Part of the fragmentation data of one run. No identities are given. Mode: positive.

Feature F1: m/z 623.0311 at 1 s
Peak m/z | rel_int %
----- | -----
92.986 | 10
207.985 | 9
243.936 | 10
309.948 | 9
331.956 | 14
332.940 | 11
351.965 | 13
353.956 | 9
393.971 | 29
395.962 | 10
413.977 | 18
415.971 | 20
416.982 | 9
455.983 | 15
475.990 | 32
476.994 | 9
477.988 | 37
478.996 | 10
540.006 | 100
541.004 | 12
558.015 | 34
623.032 | 98

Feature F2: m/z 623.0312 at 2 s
Peak m/z | rel_int %
----- | -----
248.919 | 11
267.939 | 14
287.945 | 13
290.927 | 10
296.937 | 8
331.954 | 9
333.006 | 9
351.014 | 12
351.956 | 9
393.969 | 22
395.972 | 9
412.703 | 10
413.972 | 20
415.973 | 16
455.984 | 29
475.995 | 17
477.991 | 24
478.987 | 9
540.006 | 84
541.008 | 9
558.016 | 43
623.030 | 100

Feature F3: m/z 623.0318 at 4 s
Peak m/z | rel_int %
----- | -----
180.975 | 10
227.985 | 8
269.940 | 10
291.938 | 9
331.954 | 15
333.951 | 11
349.964 | 9
371.969 | 8
373.963 | 12
393.971 | 21
413.976 | 16
416.962 | 10
455.988 | 14
456.050 | 7
456.994 | 7
475.995 | 27
477.988 | 30
540.006 | 100
540.092 | 9
558.016 | 35
602.029 | 13
623.033 | 73

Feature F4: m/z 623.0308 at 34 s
Peak m/z | rel_int %
----- | -----
125.990 | 8
158.173 | 7
248.982 | 8
269.941 | 7
288.932 | 7
289.943 | 11
331.953 | 11
373.961 | 9
393.972 | 7
395.968 | 8
413.978 | 18
415.975 | 18
455.992 | 15
457.975 | 9
475.996 | 19
477.990 | 35
478.986 | 7
540.006 | 100
541.000 | 7
558.017 | 32
602.014 | 7
623.032 | 84

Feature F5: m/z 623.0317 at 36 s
Peak m/z | rel_int %
----- | -----
125.988 | 7
204.974 | 10
269.944 | 10
290.927 | 9
309.953 | 8
311.944 | 10
312.958 | 8
351.964 | 12
353.954 | 10
391.973 | 7
393.966 | 9
413.976 | 8
414.967 | 9
415.972 | 19
455.989 | 17
475.998 | 22
477.994 | 24
540.005 | 88
541.008 | 10
558.015 | 18
613.184 | 7
623.036 | 100

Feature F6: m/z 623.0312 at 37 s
Peak m/z | rel_int %
----- | -----
168.976 | 10
186.966 | 10
248.980 | 13
309.229 | 9
329.955 | 12
331.953 | 13
351.965 | 13
373.963 | 16
393.969 | 46
411.981 | 15
413.977 | 26
415.976 | 20
455.987 | 28
457.986 | 9
475.993 | 23
477.991 | 44
478.989 | 24
538.006 | 12
540.007 | 89
541.012 | 19
558.014 | 51
623.031 | 100

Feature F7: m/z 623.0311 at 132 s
Peak m/z | rel_int %
----- | -----
125.993 | 13
212.916 | 11
226.983 | 10
247.933 | 12
268.928 | 11
269.935 | 10
289.946 | 11
309.950 | 9
350.951 | 10
351.956 | 15
353.954 | 10
393.971 | 19
415.968 | 10
455.985 | 36
457.978 | 18
475.991 | 18
476.050 | 11
477.988 | 49
540.005 | 85
541.006 | 15
558.017 | 17
623.029 | 100

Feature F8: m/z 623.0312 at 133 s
Peak m/z | rel_int %
----- | -----
125.988 | 12
269.938 | 11
289.944 | 12
331.953 | 16
351.963 | 8
353.954 | 8
393.971 | 20
394.969 | 8
413.980 | 8
415.978 | 9
425.354 | 7
455.988 | 22
457.985 | 10
461.287 | 8
475.996 | 25
477.989 | 40
520.003 | 7
540.005 | 93
541.002 | 10
558.015 | 41
559.022 | 11
623.034 | 100

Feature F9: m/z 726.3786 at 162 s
Peak m/z | rel_int %
----- | -----
183.151 | 12
190.078 | 11
192.070 | 12
198.131 | 15
243.105 | 10
254.152 | 19
296.175 | 13
323.172 | 14
341.178 | 11
371.207 | 11
423.311 | 11
438.203 | 15
449.228 | 11
455.224 | 100
456.226 | 22
457.233 | 11
468.259 | 11
486.075 | 12
529.145 | 10
602.326 | 11
644.013 | 12
683.297 | 12

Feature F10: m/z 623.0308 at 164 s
Peak m/z | rel_int %
----- | -----
125.991 | 13
172.108 | 8
197.128 | 8
289.930 | 8
309.947 | 11
316.950 | 8
331.954 | 9
353.963 | 9
393.968 | 27
453.139 | 8
454.232 | 12
455.986 | 20
475.989 | 13
477.988 | 36
540.005 | 92
541.010 | 20
558.016 | 34
559.016 | 11
601.765 | 8
614.175 | 8
620.308 | 12
623.028 | 100

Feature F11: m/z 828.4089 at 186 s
Peak m/z | rel_int %
----- | -----
168.068 | 6
213.086 | 7
230.114 | 6
242.149 | 16
243.149 | 7
258.105 | 6
276.120 | 18
341.149 | 12
341.218 | 13
342.232 | 6
402.027 | 8
470.179 | 11
488.199 | 100
488.264 | 12
489.203 | 34
490.210 | 7
510.244 | 6
587.265 | 27
596.766 | 6
682.362 | 6
711.388 | 6
828.406 | 19

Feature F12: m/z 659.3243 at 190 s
Peak m/z | rel_int %
----- | -----
143.083 | 14
173.124 | 16
183.110 | 13
203.073 | 16
229.121 | 25
231.098 | 100
232.095 | 26
244.168 | 13
270.144 | 14
298.136 | 24
316.150 | 36
344.182 | 24
383.234 | 32
384.219 | 14
401.239 | 43
411.227 | 17
412.224 | 21
413.265 | 13
429.238 | 17
430.241 | 17
579.198 | 13
659.320 | 31

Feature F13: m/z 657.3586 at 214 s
Peak m/z | rel_int %
----- | -----
143.078 | 11
187.144 | 15
199.111 | 20
203.104 | 25
204.249 | 11
212.142 | 11
216.130 | 11
217.132 | 15
227.101 | 34
245.130 | 40
277.121 | 12
298.173 | 17
300.156 | 100
301.157 | 25
326.168 | 23
340.205 | 12
384.206 | 12
441.229 | 34
442.231 | 16
526.048 | 11
620.704 | 11
657.363 | 19

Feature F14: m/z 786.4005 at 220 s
Peak m/z | rel_int %
----- | -----
160.043 | 18
183.146 | 19
203.102 | 30
211.144 | 20
225.082 | 20
225.102 | 15
228.858 | 15
229.144 | 17
275.133 | 16
300.154 | 100
301.157 | 25
301.197 | 19
328.206 | 19
346.174 | 20
357.176 | 17
399.012 | 16
411.198 | 17
459.266 | 16
510.294 | 22
556.297 | 16
746.382 | 18
786.394 | 29

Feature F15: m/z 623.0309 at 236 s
Peak m/z | rel_int %
----- | -----
186.966 | 10
191.109 | 10
231.095 | 10
238.063 | 9
259.905 | 11
290.937 | 10
291.941 | 10
331.958 | 14
352.041 | 9
395.966 | 11
413.975 | 23
455.987 | 21
458.226 | 10
475.989 | 18
477.985 | 42
494.018 | 12
540.005 | 65
541.010 | 22
558.015 | 29
559.037 | 21
620.981 | 12
623.032 | 100

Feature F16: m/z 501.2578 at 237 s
Peak m/z | rel_int %
----- | -----
84.045 | 16
133.063 | 20
184.077 | 16
190.953 | 16
209.156 | 17
212.101 | 31
213.086 | 18
229.168 | 18
230.113 | 100
231.118 | 16
269.115 | 18
285.123 | 17
297.174 | 18
319.115 | 16
338.985 | 19
339.168 | 16
339.219 | 16
399.200 | 18
400.096 | 20
425.070 | 20
484.287 | 19
498.853 | 17

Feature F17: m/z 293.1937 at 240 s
Peak m/z | rel_int %
----- | -----
107.046 | 13
112.035 | 21
112.979 | 11
138.125 | 17
140.982 | 10
158.049 | 13
175.063 | 10
191.162 | 13
193.120 | 22
194.084 | 39
202.124 | 14
207.123 | 15
211.136 | 20
212.097 | 61
213.096 | 21
226.085 | 13
230.105 | 100
231.108 | 19
248.117 | 36
252.106 | 10
253.129 | 12
257.118 | 13

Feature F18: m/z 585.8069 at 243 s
Peak m/z | rel_int %
----- | -----
91.082 | 13
116.070 | 12
129.099 | 15
165.854 | 15
200.083 | 13
203.105 | 39
226.156 | 14
233.178 | 14
243.129 | 14
277.108 | 14
300.154 | 100
301.159 | 17
310.983 | 12
362.173 | 14
401.161 | 13
414.684 | 14
459.264 | 16
469.280 | 14
528.157 | 13
548.226 | 18
550.247 | 14
559.025 | 14

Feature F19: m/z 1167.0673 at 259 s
Peak m/z | rel_int %
----- | -----
115.036 | 12
224.084 | 14
243.052 | 10
243.095 | 13
245.114 | 9
246.063 | 100
247.049 | 17
248.073 | 14
251.132 | 13
326.171 | 12
335.175 | 10
383.166 | 11
420.823 | 13
510.292 | 9
648.292 | 13
667.051 | 9
688.841 | 9
725.245 | 10
943.974 | 23
944.996 | 10
962.822 | 10
1026.599 | 10

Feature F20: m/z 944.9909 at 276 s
Peak m/z | rel_int %
----- | -----
263.126 | 37
300.831 | 37
326.189 | 70
330.847 | 40
379.087 | 56
400.188 | 40
448.782 | 54
456.224 | 51
552.175 | 40
555.637 | 43
706.963 | 40
728.632 | 38
754.250 | 46
769.079 | 40
790.678 | 61
837.942 | 46
871.672 | 47
882.847 | 38
889.848 | 49
912.097 | 41
943.313 | 39
944.999 | 100

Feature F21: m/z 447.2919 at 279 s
Peak m/z | rel_int %
----- | -----
103.059 | 13
125.059 | 13
145.895 | 12
151.108 | 13
160.038 | 12
166.974 | 13
173.069 | 13
198.094 | 12
200.165 | 14
201.102 | 12
205.093 | 14
214.957 | 16
243.945 | 17
253.054 | 13
256.866 | 13
300.924 | 17
305.093 | 15
333.089 | 13
368.167 | 13
387.063 | 13
408.120 | 13
447.292 | 100

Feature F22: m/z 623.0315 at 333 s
Peak m/z | rel_int %
----- | -----
123.994 | 14
185.020 | 10
209.121 | 9
299.113 | 9
305.962 | 11
353.988 | 10
392.250 | 10
393.971 | 16
394.974 | 13
415.968 | 11
455.985 | 16
464.695 | 9
475.995 | 19
477.989 | 17
478.032 | 9
494.000 | 9
540.001 | 87
541.001 | 13
558.011 | 28
559.021 | 16
621.419 | 51
623.031 | 100

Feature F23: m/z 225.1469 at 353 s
Peak m/z | rel_int %
----- | -----
91.056 | 13
93.068 | 9
119.079 | 9
122.906 | 9
128.049 | 11
129.042 | 9
130.041 | 9
131.004 | 9
136.932 | 11
149.067 | 9
152.046 | 21
153.072 | 10
168.935 | 12
170.063 | 26
171.055 | 16
179.060 | 100
179.090 | 17
180.062 | 24
181.053 | 11
197.077 | 8
198.069 | 11
225.144 | 8

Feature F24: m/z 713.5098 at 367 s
Peak m/z | rel_int %
----- | -----
282.280 | 20
283.283 | 9
297.292 | 8
299.306 | 100
299.349 | 7
300.308 | 27
437.195 | 13

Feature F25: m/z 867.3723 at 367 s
Peak m/z | rel_int %
----- | -----
119.088 | 4
387.078 | 5
398.102 | 5
437.195 | 14
453.167 | 100
454.174 | 28
454.247 | 7
455.169 | 13
456.173 | 4
608.938 | 5

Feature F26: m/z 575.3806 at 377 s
Peak m/z | rel_int %
----- | -----
113.994 | 7
120.060 | 7
131.088 | 8
142.074 | 9
153.089 | 8
167.023 | 7
172.060 | 11
179.193 | 8
195.007 | 8
211.257 | 9
227.093 | 9
244.091 | 8
263.158 | 8
288.197 | 100
289.202 | 9
370.747 | 8
383.189 | 8
393.152 | 8
421.013 | 9
447.271 | 8
504.240 | 8
573.252 | 8

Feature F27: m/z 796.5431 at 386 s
Peak m/z | rel_int %
----- | -----
115.034 | 26
159.064 | 29
207.990 | 32
237.166 | 26
297.181 | 24
315.221 | 25
370.176 | 32
387.172 | 25
392.183 | 23
392.750 | 24
461.235 | 24
494.131 | 23
494.246 | 26
515.145 | 23
552.441 | 39
609.036 | 23
614.405 | 25
679.072 | 29
710.058 | 22
734.347 | 30
739.025 | 23
796.544 | 100

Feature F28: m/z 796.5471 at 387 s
Peak m/z | rel_int %
----- | -----
99.084 | 21
117.091 | 22
136.059 | 16
209.090 | 16
297.205 | 15
349.035 | 17
371.160 | 16
384.244 | 18
423.830 | 16
437.198 | 31
442.855 | 20
483.334 | 17
501.236 | 14
545.093 | 16
613.071 | 14
622.398 | 15
681.016 | 15
726.980 | 15
729.072 | 25
741.388 | 14
794.356 | 17
796.548 | 100

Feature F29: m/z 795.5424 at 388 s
Peak m/z | rel_int %
----- | -----
98.095 | 8
99.078 | 8
109.121 | 11
157.124 | 10
174.066 | 8
175.128 | 18
190.961 | 9
193.137 | 8
205.114 | 9
243.111 | 10
307.080 | 11
367.158 | 11
417.104 | 12
429.088 | 9
513.252 | 8
541.012 | 12
614.351 | 9
618.319 | 9
650.399 | 9
651.297 | 12
734.973 | 9
795.542 | 100

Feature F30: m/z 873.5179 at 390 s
Peak m/z | rel_int %
----- | -----
301.169 | 5
317.144 | 5
335.151 | 8
353.165 | 10
379.374 | 4
539.265 | 8
579.357 | 4
595.330 | 100
596.333 | 38
596.547 | 4
597.333 | 8
613.342 | 5
689.644 | 4

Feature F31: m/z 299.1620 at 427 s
Peak m/z | rel_int %
----- | -----
81.068 | 27
108.009 | 19
118.071 | 17
130.068 | 20
131.001 | 20
142.962 | 17
151.150 | 19
158.065 | 22
159.067 | 100
159.104 | 22
160.070 | 24
168.081 | 38
171.063 | 20
172.077 | 41
173.084 | 23
173.110 | 23
184.077 | 29
185.081 | 21
186.089 | 45
187.094 | 19
216.145 | 19
259.146 | 18

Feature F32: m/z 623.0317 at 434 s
Peak m/z | rel_int %
----- | -----
287.955 | 8
331.956 | 11
333.956 | 8
351.960 | 20
353.958 | 12
367.207 | 7
373.969 | 9
393.969 | 16
395.971 | 9
413.976 | 16
415.969 | 12
455.989 | 19
475.991 | 25
476.988 | 7
477.992 | 31
478.973 | 7
540.007 | 100
541.009 | 16
558.018 | 21
559.017 | 10
602.029 | 13
623.029 | 93

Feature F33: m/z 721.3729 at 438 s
Peak m/z | rel_int %
----- | -----
133.092 | 17
134.091 | 18
153.123 | 17
161.899 | 16
184.074 | 31
219.124 | 18
235.131 | 16
239.235 | 26
247.213 | 20
292.256 | 16
301.140 | 18
337.117 | 17
380.284 | 16
395.256 | 18
411.081 | 17
450.434 | 19
525.228 | 38
577.518 | 100
578.522 | 73
579.539 | 17
719.492 | 89
721.376 | 25

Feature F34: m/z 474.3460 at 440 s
Peak m/z | rel_int %
----- | -----
105.068 | 66
108.087 | 80
111.042 | 59
115.077 | 57
117.092 | 100
161.106 | 56
175.129 | 89
194.083 | 78
194.848 | 86
233.170 | 90
234.175 | 58
251.179 | 60
253.045 | 65
269.096 | 61
291.146 | 79
291.212 | 59
301.136 | 99
302.142 | 62
309.229 | 57
339.189 | 65
411.347 | 57
465.758 | 73

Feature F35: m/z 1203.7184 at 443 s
Peak m/z | rel_int %
----- | -----
109.067 | 14
115.081 | 13
148.069 | 15
171.135 | 16
189.152 | 13
197.153 | 12
257.099 | 11
275.117 | 11
293.123 | 11
294.128 | 17
359.279 | 12
360.285 | 12
385.294 | 14
387.303 | 16
527.316 | 47
609.841 | 13
694.423 | 14
694.486 | 11
699.393 | 100
700.399 | 42
701.394 | 15
702.382 | 13

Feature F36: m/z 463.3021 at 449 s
Peak m/z | rel_int %
----- | -----
111.042 | 12
127.034 | 7
130.102 | 8
180.072 | 10
181.168 | 10
185.009 | 7
211.176 | 8
214.086 | 7
225.075 | 8
269.148 | 9
269.836 | 8
329.132 | 7
335.266 | 8
337.158 | 8
341.177 | 9
346.167 | 7
373.173 | 9
376.240 | 8
388.296 | 9
410.191 | 7
440.090 | 7
463.302 | 100

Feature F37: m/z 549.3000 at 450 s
Peak m/z | rel_int %
----- | -----
104.992 | 15
125.130 | 7
133.087 | 11
149.019 | 6
181.050 | 6
194.055 | 6
221.082 | 8
233.110 | 8
247.047 | 6
247.219 | 8
252.154 | 6
253.133 | 6
259.111 | 7
297.177 | 7
298.170 | 9
330.219 | 7
379.169 | 100
380.175 | 27
381.178 | 9
399.318 | 9
474.321 | 6
491.267 | 6

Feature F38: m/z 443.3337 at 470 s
Peak m/z | rel_int %
----- | -----
89.066 | 11
95.086 | 7
102.090 | 8
121.068 | 7
122.107 | 7
136.122 | 8
163.960 | 7
179.116 | 7
181.122 | 11
183.122 | 10
194.119 | 11
208.126 | 9
209.110 | 7
211.153 | 7
226.144 | 9
267.289 | 9
283.262 | 12
340.317 | 9
341.322 | 9
341.353 | 7
440.407 | 9
443.335 | 100

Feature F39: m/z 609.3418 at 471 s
Peak m/z | rel_int %
----- | -----
98.058 | 8
134.073 | 10
143.111 | 8
175.100 | 8
177.138 | 11
184.083 | 8
236.997 | 8
245.024 | 8
264.004 | 9
287.127 | 8
315.161 | 8
335.124 | 9
345.295 | 9
365.970 | 8
369.359 | 9
427.344 | 8
438.336 | 8
518.204 | 9
551.372 | 8
574.399 | 8
575.327 | 9
609.340 | 100

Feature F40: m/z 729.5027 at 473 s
Peak m/z | rel_int %
----- | -----
88.046 | 5
184.073 | 43
193.090 | 5
264.273 | 4
288.152 | 4
376.245 | 100
377.248 | 26
392.332 | 4
537.490 | 4
589.525 | 12
591.544 | 8
593.536 | 4
633.578 | 5
638.309 | 4
686.431 | 5
725.379 | 5
727.414 | 14

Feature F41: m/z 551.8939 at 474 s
Peak m/z | rel_int %
----- | -----
108.085 | 74
117.089 | 85
157.134 | 39
175.137 | 62
176.138 | 49
186.122 | 85
189.155 | 39
211.131 | 72
233.177 | 45
252.189 | 61
255.160 | 39
291.219 | 44
335.233 | 41
357.186 | 99
369.337 | 90
389.250 | 45
407.277 | 73
408.283 | 83
429.281 | 44
447.296 | 55
489.293 | 53
549.322 | 100

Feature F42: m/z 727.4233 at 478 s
Peak m/z | rel_int %
----- | -----
87.045 | 14
159.089 | 14
184.075 | 22
199.167 | 15
258.174 | 14
315.106 | 36
326.311 | 15
346.241 | 14
351.205 | 20
355.287 | 15
376.254 | 15
384.081 | 16
416.280 | 14
435.308 | 40
436.307 | 19
558.907 | 15
581.371 | 22
582.361 | 31
605.558 | 15
675.626 | 16
725.365 | 16
727.424 | 100

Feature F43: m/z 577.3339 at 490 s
Peak m/z | rel_int %
----- | -----
104.991 | 14
115.073 | 16
117.091 | 21
159.136 | 14
169.048 | 17
171.060 | 14
178.128 | 19
184.072 | 14
242.157 | 18
291.214 | 14
296.135 | 15
364.894 | 16
379.169 | 100
380.177 | 27
403.227 | 16
405.202 | 15
407.197 | 21
447.292 | 29
505.344 | 17
517.328 | 26
519.254 | 19
577.328 | 34

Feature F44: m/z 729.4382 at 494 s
Peak m/z | rel_int %
----- | -----
84.069 | 7
173.995 | 6
184.074 | 37
185.080 | 9
186.078 | 6
199.170 | 12
239.197 | 8
315.105 | 24
333.122 | 7
333.207 | 8
437.318 | 42
438.328 | 7
479.413 | 6
482.391 | 6
531.279 | 8
532.285 | 7
583.383 | 9
584.378 | 11
589.519 | 7
591.540 | 7
685.434 | 10
729.438 | 100

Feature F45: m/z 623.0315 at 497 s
Peak m/z | rel_int %
----- | -----
100.064 | 14
102.998 | 16
214.104 | 16
247.939 | 15
255.053 | 18
264.271 | 18
294.940 | 14
331.969 | 15
393.982 | 17
405.290 | 14
413.980 | 27
415.980 | 18
453.261 | 20
455.991 | 14
475.994 | 36
477.985 | 21
540.005 | 94
541.012 | 15
541.529 | 17
558.014 | 22
621.364 | 17
623.030 | 100

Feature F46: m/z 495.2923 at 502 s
Peak m/z | rel_int %
----- | -----
89.056 | 11
95.085 | 12
97.961 | 13
109.067 | 12
139.078 | 17
142.947 | 11
154.054 | 12
167.072 | 30
168.101 | 11
185.080 | 100
202.112 | 11
234.144 | 13
279.725 | 12
299.285 | 13
308.107 | 12
323.142 | 13
364.186 | 13
383.166 | 12
421.300 | 13
435.270 | 26
493.290 | 16
495.292 | 40

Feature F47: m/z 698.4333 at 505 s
Peak m/z | rel_int %
----- | -----
109.112 | 9
113.131 | 10
125.021 | 9
163.120 | 8
184.070 | 26
203.071 | 13
319.154 | 11
333.227 | 8
339.292 | 9
353.268 | 10
360.226 | 11
362.156 | 16
363.206 | 15
367.226 | 9
374.903 | 9
394.169 | 10
420.260 | 11
523.255 | 10
638.423 | 40
639.410 | 9
676.416 | 11
698.432 | 100

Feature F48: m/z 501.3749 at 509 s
Peak m/z | rel_int %
----- | -----
110.072 | 7
115.091 | 7
129.068 | 7
141.052 | 8
150.062 | 7
151.074 | 8
195.065 | 15
197.078 | 10
198.081 | 8
211.058 | 11
211.098 | 8
221.047 | 11
223.052 | 9
224.073 | 7
239.052 | 7
266.136 | 7
267.217 | 7
269.099 | 7
283.260 | 7
304.937 | 8
472.738 | 8
501.372 | 100

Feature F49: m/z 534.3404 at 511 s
Peak m/z | rel_int %
----- | -----
49.936 | 5
115.074 | 6
157.985 | 6
197.127 | 6
219.136 | 6
232.172 | 5
269.174 | 5
278.176 | 9
278.237 | 6
305.177 | 6
325.292 | 6
366.152 | 14
367.150 | 6
418.225 | 5
420.236 | 8
422.215 | 40
422.296 | 5
423.219 | 7
480.288 | 6
514.354 | 6
531.408 | 8
534.341 | 100

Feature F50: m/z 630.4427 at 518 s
Peak m/z | rel_int %
----- | -----
108.088 | 19
117.091 | 32
118.093 | 17
157.101 | 17
157.122 | 40
175.133 | 100
186.124 | 43
206.140 | 21
230.144 | 16
233.176 | 93
244.172 | 17
313.196 | 25
329.189 | 27
331.211 | 18
387.282 | 16
389.248 | 37
447.291 | 64
448.287 | 32
484.358 | 19
505.331 | 27
563.373 | 21
621.411 | 36

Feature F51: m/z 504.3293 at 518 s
Peak m/z | rel_int %
----- | -----
82.946 | 12
107.046 | 12
107.081 | 11
135.088 | 11
153.091 | 20
179.070 | 20
180.072 | 19
181.122 | 29
197.081 | 12
199.097 | 20
208.165 | 12
209.136 | 11
214.118 | 11
236.130 | 12
253.143 | 20
266.886 | 12
392.200 | 27
393.200 | 14
444.308 | 11
447.346 | 10
501.381 | 12
504.329 | 100

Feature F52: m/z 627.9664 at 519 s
Peak m/z | rel_int %
----- | -----
99.078 | 27
108.085 | 42
115.073 | 27
117.092 | 67
137.107 | 35
156.878 | 23
175.132 | 100
186.124 | 30
204.158 | 29
215.164 | 23
233.174 | 58
251.192 | 24
262.195 | 18
309.227 | 22
331.206 | 23
367.265 | 26
389.254 | 33
447.290 | 48
448.300 | 19
505.328 | 22
563.372 | 22
621.424 | 29

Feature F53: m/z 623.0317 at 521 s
Peak m/z | rel_int %
----- | -----
108.088 | 38
139.060 | 17
151.984 | 14
188.011 | 15
200.812 | 16
227.984 | 15
245.933 | 17
252.270 | 14
254.105 | 15
264.267 | 20
265.268 | 15
375.261 | 15
403.279 | 14
413.979 | 20
415.975 | 24
455.978 | 39
475.993 | 18
477.983 | 19
540.006 | 66
558.019 | 44
558.141 | 15
623.031 | 100

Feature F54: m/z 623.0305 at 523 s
Peak m/z | rel_int %
----- | -----
123.102 | 13
125.995 | 12
157.127 | 12
243.101 | 12
264.270 | 17
281.108 | 12
292.924 | 13
329.956 | 13
393.971 | 13
395.054 | 13
415.970 | 14
449.215 | 12
450.214 | 12
451.220 | 12
475.993 | 34
477.991 | 31
538.328 | 15
540.005 | 60
541.000 | 12
558.022 | 21
621.387 | 12
623.031 | 100

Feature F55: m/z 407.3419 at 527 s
Peak m/z | rel_int %
----- | -----
86.098 | 9
116.984 | 10
125.001 | 21
127.997 | 12
133.089 | 10
148.125 | 9
149.026 | 10
165.178 | 12
171.151 | 10
181.018 | 10
181.982 | 9
184.072 | 44
191.107 | 10
195.094 | 9
199.945 | 9
237.150 | 9
264.268 | 45
264.298 | 9
264.321 | 10
265.278 | 9
284.184 | 11
407.341 | 100

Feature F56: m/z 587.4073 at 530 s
Peak m/z | rel_int %
----- | -----
174.126 | 20
188.104 | 14
216.139 | 16
234.149 | 32
235.139 | 25
242.118 | 18
244.133 | 32
260.128 | 17
262.142 | 51
280.158 | 43
281.138 | 19
284.266 | 15
302.205 | 14
317.190 | 16
354.235 | 16
416.194 | 21
421.253 | 100
470.322 | 16
525.371 | 14
529.342 | 15
585.390 | 36
587.412 | 72

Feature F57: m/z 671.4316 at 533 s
Peak m/z | rel_int %
----- | -----
77.919 | 19
174.076 | 19
272.210 | 19
292.239 | 20
313.192 | 25
332.182 | 43
358.841 | 21
361.210 | 42
361.252 | 22
363.211 | 22
364.166 | 19
388.243 | 33
389.254 | 47
390.257 | 19
421.321 | 25
447.292 | 31
491.193 | 19
506.332 | 26
553.394 | 19
577.519 | 25
621.407 | 23
671.426 | 100

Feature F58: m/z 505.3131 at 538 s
Peak m/z | rel_int %
----- | -----
95.083 | 9
110.103 | 11
121.066 | 9
145.099 | 10
165.109 | 11
181.128 | 19
194.105 | 10
209.116 | 18
213.113 | 10
220.173 | 9
223.097 | 11
235.113 | 14
237.111 | 100
238.120 | 19
240.163 | 12
263.216 | 9
393.184 | 23
441.241 | 9
442.281 | 14
485.359 | 9
503.490 | 10
505.313 | 96

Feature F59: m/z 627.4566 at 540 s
Peak m/z | rel_int %
----- | -----
141.958 | 15
150.086 | 15
216.139 | 18
234.150 | 22
244.138 | 22
251.090 | 15
262.142 | 39
272.127 | 20
280.155 | 19
290.135 | 40
308.149 | 100
309.153 | 22
327.167 | 14
387.153 | 25
421.251 | 87
422.261 | 17
423.265 | 16
458.253 | 18
463.296 | 30
464.313 | 16
517.285 | 18
586.391 | 14

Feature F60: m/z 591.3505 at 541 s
Peak m/z | rel_int %
----- | -----
199.145 | 13
225.102 | 12
235.131 | 59
245.117 | 16
263.127 | 51
264.125 | 17
281.137 | 61
299.148 | 16
303.204 | 12
322.166 | 25
323.257 | 13
331.204 | 13
361.209 | 16
368.164 | 12
379.215 | 13
419.197 | 13
421.210 | 20
422.280 | 14
465.333 | 12
482.286 | 17
531.331 | 15
591.349 | 100

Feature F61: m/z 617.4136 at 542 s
Peak m/z | rel_int %
----- | -----
109.061 | 18
141.894 | 17
229.089 | 25
252.097 | 20
271.142 | 18
282.310 | 18
333.145 | 28
357.248 | 21
363.214 | 25
396.266 | 19
414.975 | 18
417.270 | 35
446.255 | 22
477.316 | 31
477.998 | 27
540.008 | 29
554.413 | 20
557.394 | 30
558.386 | 19
615.292 | 19
615.584 | 21
617.412 | 100

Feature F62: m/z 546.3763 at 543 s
Peak m/z | rel_int %
----- | -----
92.884 | 10
133.063 | 8
153.096 | 6
167.067 | 6
214.118 | 8
220.129 | 7
221.044 | 7
225.073 | 10
226.085 | 6
276.159 | 10
305.113 | 6
320.116 | 8
322.129 | 11
378.228 | 7
416.242 | 7
417.243 | 9
432.236 | 17
434.251 | 24
435.252 | 11
489.313 | 10
544.363 | 24
546.378 | 100

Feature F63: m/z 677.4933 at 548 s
Peak m/z | rel_int %
----- | -----
108.085 | 46
115.078 | 45
117.091 | 28
137.106 | 30
155.990 | 14
158.142 | 16
166.130 | 14
175.131 | 100
233.175 | 49
239.246 | 14
243.286 | 15
262.202 | 27
368.198 | 15
394.174 | 14
423.289 | 15
577.511 | 14
607.381 | 14
608.399 | 27
663.454 | 37
674.392 | 15
674.432 | 14
674.599 | 15

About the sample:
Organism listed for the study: Homo sapiens
Acquired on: maXis
Preparation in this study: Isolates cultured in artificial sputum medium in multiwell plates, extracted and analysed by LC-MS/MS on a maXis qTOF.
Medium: artificial sputum medium
Material: culture
Title: CF Strains ASM Media
Repository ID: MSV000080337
